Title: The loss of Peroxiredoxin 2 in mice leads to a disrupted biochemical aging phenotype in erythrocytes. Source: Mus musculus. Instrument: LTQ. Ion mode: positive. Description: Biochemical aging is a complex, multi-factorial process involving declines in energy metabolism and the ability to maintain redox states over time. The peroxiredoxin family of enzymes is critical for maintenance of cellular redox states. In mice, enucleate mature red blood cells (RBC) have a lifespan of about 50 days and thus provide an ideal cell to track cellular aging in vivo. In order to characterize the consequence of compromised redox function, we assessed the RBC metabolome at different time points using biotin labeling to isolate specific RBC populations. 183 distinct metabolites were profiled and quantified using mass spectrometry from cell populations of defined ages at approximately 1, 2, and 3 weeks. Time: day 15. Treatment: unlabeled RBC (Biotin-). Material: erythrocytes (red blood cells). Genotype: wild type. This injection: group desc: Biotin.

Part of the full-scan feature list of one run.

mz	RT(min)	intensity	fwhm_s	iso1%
912.9	4.84	1.1e4	2	-
421.2	4.84	6.5e3	7	-
651.0	4.85	5.8e4	3	-
568.4	4.85	5.4e4	2	-
770.1	4.85	5.3e4	2	-
759.8	4.85	5.3e4	2	-
756.8	4.85	4.7e4	2	-
768.8	4.85	4.5e4	2	-
551.1	4.85	4.1e4	2	-
785.3	4.85	3.9e4	2	-
755.2	4.85	3.9e4	2	-
786.3	4.85	3.7e4	2	-
650.3	4.85	3.4e4	3	-
793.5	4.85	3.0e4	2	-
980.2	4.85	2.9e4	2	-
547.2	4.85	2.5e4	2	-
950.4	4.85	8.2e3	3	-
413.6	4.85	7.6e3	4	-
688.8	4.85	5.6e4	2	-
572.0	4.85	5.3e4	2	-
561.9	4.85	5.0e4	4	-
784.2	4.85	4.6e4	2	-
656.0	4.85	3.1e4	3	-
583.4	4.85	3.0e4	3	-
795.6	4.85	2.2e4	3	-
447.3	4.85	1.2e4	6	-
119.1	4.85	1.0e4	16	-
903.9	4.85	6.9e3	4	-
670.0	4.86	6.0e4	3	-
588.6	4.86	5.5e4	2	-
683.9	4.86	5.4e4	1	-
582.3	4.86	4.8e4	3	-
597.2	4.86	4.2e4	3	-
700.6	4.86	3.7e4	4	-
834.1	4.86	3.2e4	3	-
819.5	4.86	3.2e4	3	-
828.2	4.86	2.8e4	2	-
705.4	4.86	2.3e4	3	-
813.2	4.86	2.1e4	5	-
579.4	4.86	1.9e4	2	-
810.0	4.86	1.7e4	2	-
526.1	4.86	1.6e4	4	-
318.3	4.86	1.5e4	4	-
252.1	4.86	1.4e4	6	-
345.5	4.86	1.0e4	3	-
502.3	4.86	9.8e3	3	-
462.2	4.86	9.4e3	3	-
501.3	4.86	8.1e3	2	-
598.2	4.87	3.1e4	3	-
707.9	4.87	2.6e4	3	-
576.5	4.87	2.6e4	3	-
602.3	4.87	2.6e4	3	-
194.1	4.87	2.6e4	6	-
595.1	4.87	2.1e4	2	-
836.1	4.87	1.9e4	8	-
461.3	4.87	1.5e4	3	-
723.3	4.87	1.1e4	2	-
752.0	4.87	9.9e3	3	-
480.3	4.87	7.3e3	2	-
458.3	4.87	7.2e3	6	-
637.3	4.88	5.4e4	2	-
719.2	4.88	4.7e4	1	-
747.6	4.88	4.4e4	2	-
644.2	4.88	2.7e4	2	-
628.5	4.88	2.6e4	1	-
722.3	4.88	1.3e4	3	-
427.5	4.88	1.2e4	3	-
479.2	4.88	1.0e4	3	-
138.2	4.88	9.9e3	11	-
778.2	4.88	9.9e3	3	-
783.9	4.88	8.6e3	2	-
676.8	4.88	8.1e3	4	-
654.2	4.89	8.0e3	5	-
284.2	4.90	1.8e4	3	-
424.3	4.90	1.6e4	1	-
425.5	4.90	1.5e4	2	-
460.2	4.90	1.4e4	5	-
463.0	4.90	6.3e3	3	-
343.2	4.90	3.1e4	3	-
410.2	4.90	2.9e4	12	-
423.2	4.90	2.5e4	2	-
648.3	4.90	1.6e4	2	-
435.4	4.90	1.1e4	4	-
612.4	4.90	1.0e4	4	-
422.0	4.90	9.5e3	5	-
409.1	4.91	4.0e4	2	-
523.3	4.91	7.2e3	3	-
218.1	4.92	5.9e4	2	-
247.1	4.92	3.0e4	2	-
412.2	4.92	1.7e4	3	-
706.8	4.92	7.7e3	3	-
488.1	4.92	7.0e3	3	-
676.1	4.92	1.5e4	2	-
682.6	4.92	1.2e4	3	-
608.1	4.92	1.0e4	2	-
511.8	4.92	1.0e4	3	-
588.2	4.92	9.8e3	3	-
117.2	4.92	9.1e3	4	-
666.9	4.92	9.1e3	2	-
451.3	4.92	8.6e3	7	-
389.3	4.92	8.4e3	5	-
610.7	4.92	8.3e3	3	-
156.2	4.92	6.8e3	13	-
167.0	4.93	5.3e4	121	-
262.0	4.93	4.3e4	2	-
161.0	4.93	4.1e4	62	-
652.7	4.93	1.5e4	4	-
674.4	4.93	1.2e4	5	-
807.5	4.93	9.6e3	3	-
579.8	4.93	8.8e3	4	-
142.2	4.93	8.4e3	10	-
757.7	4.93	7.6e3	3	-
661.1	4.93	7.1e3	5	-
498.2	4.94	5.4e4	3	30
503.3	4.94	4.1e4	3	32
267.2	4.94	2.8e4	4	-
640.8	4.94	1.1e4	3	-
600.8	4.94	7.9e3	1	-
154.2	4.94	7.3e3	14	-
591.4	4.94	4.9e4	2	33
586.3	4.94	4.8e4	3	53
402.4	4.94	3.9e4	2	-
194.4	4.94	3.5e4	3	-
525.1	4.94	1.6e4	3	-
634.6	4.94	1.4e4	3	-
613.3	4.94	9.4e3	3	-
356.2	4.95	5.8e4	2	-
399.2	4.95	5.8e4	3	34
635.4	4.95	3.5e4	2	32
357.2	4.95	2.8e4	2	-
630.3	4.95	2.6e4	2	-
235.1	4.95	2.2e4	20	-
405.1	4.95	2.2e4	2	-
379.3	4.95	1.7e4	3	-
948.1	4.95	1.6e4	3	42
538.4	4.95	9.7e3	5	-
595.3	4.95	6.6e3	3	-
690.0	4.95	6.5e3	4	-
473.4	4.96	1.7e4	2	-
375.3	4.96	1.3e4	7	-
523.9	4.96	1.2e4	3	-
541.5	4.96	1.2e4	3	-
507.4	4.96	7.3e3	3	-
825.7	4.96	6.2e3	4	-
330.1	4.97	6.1e4	3	-
389.1	4.97	4.0e4	2	-
353.3	4.97	3.3e4	3	-
351.2	4.97	2.8e4	2	-
390.3	4.97	2.6e4	7	-
452.3	4.97	1.9e4	2	-
518.4	4.97	1.4e4	2	-
679.3	4.97	1.0e4	5	-
546.2	4.97	6.7e3	5	-
388.1	4.97	3.9e4	2	-
350.2	4.97	2.4e4	2	-
451.1	4.97	1.0e4	3	-
620.1	4.97	7.5e3	3	-
684.7	4.97	6.8e3	3	-
806.3	4.97	6.6e3	4	-
131.2	4.98	1.4e4	19	-
593.4	4.98	8.9e3	7	-
594.4	4.98	8.7e3	7	-
121.2	4.98	6.7e3	9	-
370.3	4.99	3.4e4	3	-
113.2	4.99	1.5e4	5	-
608.2	4.99	1.3e4	3	-
436.4	4.99	1.2e4	6	-
502.2	4.99	1.1e4	8	-
544.3	4.99	1.0e4	6	-
660.2	4.99	9.9e3	6	-
457.2	4.99	9.3e3	9	-
126.2	4.99	6.3e3	16	-
612.1	4.99	6.2e3	4	-
505.4	4.99	2.5e4	3	44
523.1	4.99	1.5e4	3	-
522.1	4.99	1.2e4	3	-
637.4	4.99	1.1e4	8	-
483.2	4.99	8.0e3	7	-
606.3	5.00	3.9e4	6	42
576.3	5.00	2.4e4	2	-
522.7	5.00	1.9e4	4	-
475.3	5.00	1.1e4	7	-
806.7	5.00	1.0e4	3	-
527.1	5.00	1.0e4	3	-
738.3	5.00	6.2e3	3	-
311.2	5.01	5.2e4	2	-
328.0	5.01	4.7e4	2	-
500.3	5.01	2.9e4	3	32
386.2	5.01	2.1e4	3	-
466.2	5.01	1.4e4	3	-
676.3	5.01	1.3e4	4	-
467.2	5.01	1.3e4	8	-
575.4	5.01	9.0e3	6	-
805.8	5.01	8.3e3	3	-
653.4	5.01	6.4e3	3	-
414.2	5.01	1.1e4	10	-
464.2	5.01	1.0e4	6	-
583.2	5.01	8.7e3	4	-
539.4	5.01	7.8e3	4	-
580.2	5.01	6.8e3	4	-
512.2	5.02	2.8e4	3	-
584.6	5.02	8.0e3	2	-
140.2	5.02	7.6e3	10	-
599.1	5.02	6.8e3	3	-
432.2	5.03	5.3e4	2	-
272.2	5.03	4.9e4	4	-
437.2	5.03	3.4e4	2	-
430.3	5.03	1.4e4	3	-
465.2	5.03	1.2e4	3	-
611.2	5.03	7.4e3	5	-
804.9	5.03	6.7e3	4	-
639.2	5.03	6.5e3	8	-
752.4	5.03	6.4e3	3	-
116.2	5.04	1.2e4	14	-
519.2	5.04	8.3e3	15	-
604.2	5.04	7.9e3	11	-
458.2	5.04	1.7e4	4	-
557.4	5.04	1.5e4	10	-
573.2	5.04	1.2e4	5	-
480.2	5.04	6.0e3	9	-
326.4	5.05	4.0e4	2	-
422.3	5.05	2.7e4	3	-
693.4	5.05	1.2e4	4	-
554.9	5.05	1.0e4	4	-
714.2	5.05	8.2e3	7	-
665.3	5.05	8.2e3	5	-
652.6	5.05	7.3e3	5	-
561.4	5.06	5.4e4	2	23
605.4	5.06	4.9e4	3	-
600.3	5.06	4.5e4	3	57
281.2	5.06	3.7e4	2	-
644.3	5.06	3.6e4	3	36
649.4	5.06	3.2e4	3	-
690.3	5.06	2.6e4	3	52
220.1	5.06	2.2e4	21	-
717.8	5.06	2.0e4	4	-
629.4	5.06	1.6e4	2	-
481.2	5.06	1.2e4	5	-
694.3	5.06	1.0e4	3	-
671.0	5.06	9.9e3	3	67
590.5	5.06	9.8e3	6	-
628.3	5.06	9.4e3	5	-
631.8	5.06	9.1e3	3	-
508.3	5.06	9.0e3	5	-
627.1	5.06	7.7e3	3	-
674.4	5.06	7.5e3	2	-
808.2	5.06	6.3e3	3	-
556.3	5.06	4.3e4	3	-
214.2	5.06	3.4e4	3	-
384.3	5.06	3.2e4	4	-
834.7	5.06	2.8e4	7	-
687.3	5.06	2.4e4	2	-
236.1	5.06	1.9e4	17	-
104.2	5.06	1.7e4	16	-
829.3	5.06	1.2e4	3	-
128.3	5.06	1.1e4	8	-
496.5	5.06	7.3e3	4	-
497.5	5.06	6.9e3	6	-
673.2	5.06	6.4e3	6	-
284.2	5.07	4.0e4	3	-
263.2	5.07	3.8e4	3	-
858.7	5.07	2.4e4	3	-
686.3	5.07	2.4e4	2	-
219.1	5.07	2.3e4	9	-
587.4	5.07	9.4e3	6	-
684.3	5.07	9.3e3	3	-
491.1	5.07	8.0e3	4	-
732.1	5.07	7.6e3	7	-
582.5	5.07	6.8e3	5	-
746.3	5.07	6.3e3	2	-
709.3	5.07	6.2e3	3	-
237.2	5.08	5.6e4	3	-
860.0	5.08	1.8e4	7	-
190.1	5.08	1.5e4	12	-
641.4	5.08	1.1e4	3	-
510.0	5.08	1.0e4	5	-
535.4	5.08	8.9e3	8	-
299.2	5.08	4.4e4	8	-
255.2	5.08	4.2e4	5	-
294.2	5.08	2.4e4	7	-
650.5	5.08	1.7e4	3	53
358.2	5.08	1.7e4	5	-
602.3	5.08	1.3e4	4	-
703.6	5.08	1.2e4	3	-
516.3	5.08	1.1e4	2	-
122.3	5.08	8.5e3	12	-
646.3	5.08	7.6e3	5	-
633.0	5.08	7.1e3	4	-
762.1	5.09	1.5e4	3	-
365.3	5.09	1.4e4	6	-
502.2	5.09	1.2e4	3	-
488.3	5.09	1.0e4	3	-
571.2	5.09	8.8e3	7	-
681.2	5.09	8.1e3	4	-
460.2	5.10	4.6e4	3	-
453.3	5.10	4.4e4	2	-
866.6	5.10	3.5e4	2	-
528.2	5.10	3.5e4	5	-
848.0	5.10	3.3e4	1	-
830.8	5.10	3.2e4	2	-
754.6	5.10	2.8e4	2	-
814.3	5.10	1.7e4	4	-
222.3	5.10	1.5e4	9	-
514.4	5.10	1.3e4	4	-
673.8	5.10	1.2e4	4	-
653.2	5.10	9.4e3	5	-
639.3	5.10	9.1e3	3	-
391.1	5.10	4.3e4	14	-
558.3	5.10	3.3e4	3	44
815.0	5.10	3.2e4	2	49
852.9	5.10	2.5e4	3	-
563.4	5.10	2.3e4	3	-
524.2	5.10	1.8e4	5	-
380.2	5.10	1.7e4	5	-
583.3	5.10	1.1e4	8	-
544.2	5.10	1.1e4	2	-
756.6	5.10	1.0e4	1	-
849.6	5.10	9.0e3	3	-
450.2	5.11	3.5e4	3	-
484.1	5.11	2.4e4	2	-
769.2	5.11	1.7e4	4	-
490.3	5.11	1.5e4	5	-
734.2	5.11	1.3e4	3	-
144.2	5.11	1.3e4	6	-
532.0	5.11	1.2e4	4	-
538.8	5.11	1.2e4	8	-
726.8	5.11	1.2e4	4	-
473.2	5.11	1.1e4	5	-
518.4	5.11	1.0e4	3	-
725.9	5.11	1.0e4	2	51
594.2	5.11	9.6e3	5	-
273.2	5.11	4.6e4	4	-
458.1	5.11	3.8e4	3	-
335.2	5.11	3.2e4	5	-
393.2	5.11	2.1e4	9	-
312.2	5.11	2.0e4	22	-
552.2	5.11	1.8e4	8	-
461.1	5.11	1.7e4	3	47
570.3	5.11	1.5e4	5	-
575.4	5.11	1.4e4	4	-
717.3	5.11	8.5e3	7	-
596.3	5.11	6.5e3	3	-
459.1	5.12	3.8e4	2	-
310.2	5.12	2.8e4	3	-
309.3	5.12	2.4e4	4	-
859.4	5.12	2.3e4	2	-
461.3	5.12	1.7e4	6	-
546.2	5.12	1.5e4	5	-
537.2	5.12	1.3e4	5	-
689.5	5.12	1.2e4	6	-
839.2	5.12	1.2e4	4	-
626.8	5.12	1.1e4	5	-
463.3	5.12	9.6e3	4	-
666.6	5.12	8.0e3	4	-
415.3	5.13	5.3e4	3	-
442.3	5.13	4.8e4	7	-
859.0	5.13	4.7e4	2	-
414.4	5.13	4.5e4	2	-
836.2	5.13	4.2e4	7	36
702.2	5.13	3.5e4	3	52
452.4	5.13	3.4e4	2	-
298.3	5.13	3.3e4	2	-
704.3	5.13	1.4e4	2	-
807.2	5.13	1.3e4	7	-
641.2	5.13	1.3e4	3	-
482.2	5.13	1.3e4	4	-
828.3	5.13	1.1e4	3	-
747.5	5.13	1.1e4	3	-
467.9	5.13	1.1e4	3	-
494.3	5.13	9.9e3	5	-
670.9	5.13	8.2e3	2	-
801.9	5.13	7.1e3	2	-
835.0	5.13	4.1e4	3	-
663.4	5.13	3.7e4	3	43
353.6	5.13	3.6e4	4	-
619.5	5.13	2.8e4	2	-
786.5	5.13	2.3e4	8	59
242.2	5.13	2.2e4	3	-
707.5	5.13	2.0e4	2	69
829.5	5.13	1.9e4	2	-
635.3	5.13	1.7e4	4	-
519.5	5.13	1.5e4	3	-
651.6	5.13	1.3e4	4	-
457.2	5.13	1.2e4	3	-
632.5	5.13	9.6e3	4	-
539.7	5.13	9.5e3	4	-
510.0	5.14	4.9e4	2	54
512.1	5.14	4.2e4	2	-
533.2	5.14	4.0e4	2	37
658.3	5.14	3.3e4	2	64
257.2	5.14	3.2e4	7	-
679.1	5.14	2.7e4	2	-
656.7	5.14	2.6e4	3	-
305.1	5.14	2.6e4	2	-
334.1	5.14	2.3e4	3	-
614.2	5.14	2.3e4	3	-
688.2	5.14	2.3e4	3	-
610.8	5.14	2.2e4	2	-
505.3	5.14	1.9e4	3	-
470.2	5.14	1.6e4	13	-
